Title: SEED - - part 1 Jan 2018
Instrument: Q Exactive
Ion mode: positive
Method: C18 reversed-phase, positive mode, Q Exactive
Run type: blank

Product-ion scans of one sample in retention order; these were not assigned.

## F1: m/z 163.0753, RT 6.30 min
Intense [over 30%]: 105.0335 140.0297
Moderate [5 to 30%]: 163.0755 139.9821 113.9636 100.0243 116.9663 84.9599
Faint [up to 5%]: 131.9740 106.0367

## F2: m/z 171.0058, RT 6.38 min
Intense [over 30%]: 150.0143 122.0192
Moderate [5 to 30%]: 149.9402 132.0035 99.0034 148.9772 90.9032
Faint [up to 5%]: 131.9298

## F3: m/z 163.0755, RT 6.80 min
Intense [over 30%]: 105.0335
Moderate [5 to 30%]: 163.0758 140.0294 113.9637 139.9821 100.0242 131.9742
Faint [up to 5%]: 106.0372 122.0710

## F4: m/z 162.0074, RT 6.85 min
Intense [over 30%]: 105.0335
Moderate [5 to 30%]: 84.9598 140.0298 116.9718 139.9819 117.9802 114.9566
Faint [up to 5%]: 125.0618 119.9575 106.0439 64.9977

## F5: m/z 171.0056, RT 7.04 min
Intense [over 30%]: 150.0142 122.0192 149.9407
Moderate [5 to 30%]: 132.0036 99.0033 131.9297 88.0393 90.9032
Faint [up to 5%]: 155.9747 125.9639 102.9478 143.9751 113.0406 104.0088

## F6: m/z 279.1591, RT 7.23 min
Intense [over 30%]: 149.0234 192.9118 210.9214
Moderate [5 to 30%]: 215.9272 90.9767 80.9480 233.9377 57.0703
Faint [up to 5%]: 167.0190 122.9307 96.0859 64.0923

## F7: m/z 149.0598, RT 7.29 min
Intense [over 30%]: 149.0600 105.0336 67.9352 126.9719 144.9826 140.9513
Moderate [5 to 30%]: 146.9743 121.9667 86.0064
Faint [up to 5%]: 109.0760 86.0258 118.9430 103.9553 106.0369

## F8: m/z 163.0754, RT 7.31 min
Intense [over 30%]: 105.0335
Moderate [5 to 30%]: 163.0764 113.9637 131.9743 140.0297 100.0242
Faint [up to 5%]: 106.0367 122.0715 118.0352 139.9824 118.9675

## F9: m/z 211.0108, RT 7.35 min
Intense [over 30%]: 149.0599 105.0334 119.9571
Moderate [5 to 30%]: 137.9680 88.9527 155.9753 149.1489 146.0294 150.0643 118.0420 63.8974

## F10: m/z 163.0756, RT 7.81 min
Intense [over 30%]: 105.0336 163.0760
Moderate [5 to 30%]: 113.9639
Faint [up to 5%]: 122.0711 121.9570 100.0247 131.9747 106.0368 112.9669 147.0913 136.0872 118.9676 142.9672 72.9372

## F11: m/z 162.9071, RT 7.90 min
Intense [over 30%]: 105.0336
Faint [up to 5%]: 116.9722 122.0710

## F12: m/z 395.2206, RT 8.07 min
Intense [over 30%]: 331.1775 189.0054 349.1893 173.0106 174.9903 177.0059 116.9719
Moderate [5 to 30%]: 332.1800 115.9640 203.0219 158.9951 367.1977 313.1659 191.0211

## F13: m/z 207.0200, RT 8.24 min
Intense [over 30%]: 115.9641 133.9747
Moderate [5 to 30%]: 184.0015 84.9598 156.9907 165.9912 143.9969
Faint [up to 5%]: 116.9726 102.9704 165.1137

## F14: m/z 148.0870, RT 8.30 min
Intense [over 30%]: 123.9644 148.0868
Moderate [5 to 30%]: 64.9277 124.9681 105.9539 105.0335

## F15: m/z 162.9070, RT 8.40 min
Intense [over 30%]: 105.0336
Moderate [5 to 30%]: 122.0714
Faint [up to 5%]: 121.9568 123.0798

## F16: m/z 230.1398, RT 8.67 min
Intense [over 30%]: 230.1408 165.9626 121.9728 184.8891
Moderate [5 to 30%]: 148.0871 118.9492 119.9571 120.9655 143.9819 147.9516 136.9607 86.0427 198.9387 144.9876

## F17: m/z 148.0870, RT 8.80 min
Intense [over 30%]: 123.9645
Moderate [5 to 30%]: 148.0869 64.9277 124.9682 105.9538
Faint [up to 5%]: 105.0336

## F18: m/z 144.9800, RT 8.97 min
Intense [over 30%]: 121.9662
Moderate [5 to 30%]: 62.9295 103.9556
Faint [up to 5%]: 144.9823

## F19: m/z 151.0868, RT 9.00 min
Intense [over 30%]: 88.0044 97.0096
Moderate [5 to 30%]: 111.0203 115.9641 133.9747 151.0868 87.0042 138.9802 78.9991
Faint [up to 5%]: 110.0714 106.0149 109.0762 116.9720 113.9637

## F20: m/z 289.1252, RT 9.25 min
Intense [over 30%]: 289.1250
Moderate [5 to 30%]: 184.8891 107.9665
Faint [up to 5%]: 256.2881

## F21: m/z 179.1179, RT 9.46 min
Intense [over 30%]: 116.9720 139.9880
Moderate [5 to 30%]: 137.0826 138.1023 139.0738 111.9684 179.1165
Faint [up to 5%]: 139.0975 98.9613 121.0763 138.0664 162.1029 95.0604 97.0758

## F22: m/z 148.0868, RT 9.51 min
Intense [over 30%]: 123.9644
Moderate [5 to 30%]: 64.9277 148.0869 124.9682 105.9538
Faint [up to 5%]: 67.0295

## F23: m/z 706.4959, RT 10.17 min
Intense [over 30%]: 495.2666 439.2046 551.3316 607.3893 383.1401
Moderate [5 to 30%]: 57.0704 327.0772 221.0605 256.0593 643.5908 87.1149 132.0950 50.9263

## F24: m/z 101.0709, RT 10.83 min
Intense [over 30%]: 59.0608
Moderate [5 to 30%]: 60.0448
Faint [up to 5%]: 101.0710

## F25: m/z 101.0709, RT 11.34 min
Intense [over 30%]: 59.0608
Moderate [5 to 30%]: 60.0448 101.0710

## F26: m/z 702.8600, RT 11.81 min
Intense [over 30%]: 226.9517 158.9641 90.9767
Moderate [5 to 30%]: 362.9271 294.9384
Faint [up to 5%]: 430.9149

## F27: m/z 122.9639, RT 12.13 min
Intense [over 30%]: 79.0180 88.0232
Moderate [5 to 30%]: 56.9653 70.0129
